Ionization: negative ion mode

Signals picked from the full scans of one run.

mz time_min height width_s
114.936 14.37 1.9e1 17
216.855 14.37 1.4e1 4
137.010 14.38 2.1e1 27
713.181 14.38 1.2e1 9
118.927 14.38 1.6e1 7
136.893 14.39 2.4e1 4
308.750 14.39 1.2e1 4
176.862 14.41 7.1e0 5
183.017 14.41 5.1e0 3
201.852 14.42 9.8e0 4
118.894 14.43 7.1e0 5
321.222 14.43 9.1e0 6
743.482 14.45 1.2e1 7
270.853 14.45 9.3e0 5
708.461 14.47 1.5e1 7
101.933 14.49 1.9e1 3
161.867 14.49 1.1e1 3
159.874 14.49 1.1e1 8
406.265 14.49 1.0e1 5
136.889 14.49 2.4e1 7
293.178 14.51 1.9e1 7
174.859 14.51 1.4e1 6
102.931 14.51 1.4e1 5
714.176 14.51 1.2e1 4
197.799 14.51 1.0e1 5
176.860 14.51 1.0e1 7
123.902 14.53 9.1e0 5
656.431 14.54 1.2e1 4
174.828 14.56 8.1e0 6
199.852 14.57 3.4e1 14
655.406 14.57 2.1e1 5
683.444 14.57 1.4e1 5
200.854 14.58 2.5e1 7
101.933 14.58 2.5e1 4
172.830 14.59 2.9e1 9
114.935 14.59 1.9e1 13
159.879 14.60 7.1e0 3
743.474 14.60 1.3e1 4
183.858 14.60 9.6e0 4
655.416 14.61 3.5e1 7
405.261 14.61 3.2e1 9
137.006 14.62 1.7e1 3
135.900 14.62 9.1e0 5
178.867 14.63 7.8e0 4
170.832 14.65 2.7e1 12
125.927 14.65 2.6e1 20
168.836 14.65 1.9e1 7
199.851 14.65 3.7e1 8
161.863 14.65 1.3e1 5
135.891 14.65 9.1e0 8
216.854 14.66 2.0e1 6
743.494 14.66 1.2e1 5
128.923 14.66 8.1e0 4
293.176 14.67 2.1e1 3
127.926 14.67 7.1e0 6
123.903 14.68 1.0e1 4
299.784 14.68 8.1e0 4
102.933 14.69 2.1e1 3
410.237 14.70 9.1e0 4
136.890 14.71 3.1e1 16
114.930 14.71 1.3e1 3
162.833 14.71 7.1e0 5
666.067 14.71 6.1e0 4
405.266 14.72 3.7e1 6
137.010 14.72 1.3e1 6
160.839 14.72 6.1e0 7
172.872 14.72 5.9e0 9
159.870 14.74 7.1e0 3
123.901 14.76 8.6e0 4
709.460 14.76 1.8e1 4
113.926 14.76 1.3e1 5
200.856 14.78 3.1e1 6
485.282 14.78 2.6e1 4
101.931 14.78 2.5e1 8
172.830 14.78 2.2e1 5
174.827 14.78 1.3e1 5
174.863 14.79 2.8e1 7
137.008 14.80 1.4e1 5
142.940 14.80 8.7e0 5
666.054 14.80 6.1e0 7
128.931 14.81 5.1e0 6
168.837 14.82 1.4e1 5
683.467 14.82 1.7e1 4
170.836 14.83 2.0e1 3
421.226 14.83 1.7e1 5
102.931 14.83 1.5e1 5
274.787 14.83 9.1e0 4
926.228 14.83 7.1e0 5
144.925 14.84 2.9e1 15
162.836 14.84 7.6e0 4
112.985 14.85 1.8e1 7
118.927 14.85 1.4e1 5
160.915 14.85 9.1e0 3
743.479 14.86 1.3e1 3
118.899 14.86 1.3e1 17
197.810 14.86 1.1e1 6
113.927 14.87 1.7e1 6
145.924 14.88 9.9e0 4
135.896 14.90 1.4e1 11
126.931 14.90 6.9e0 7
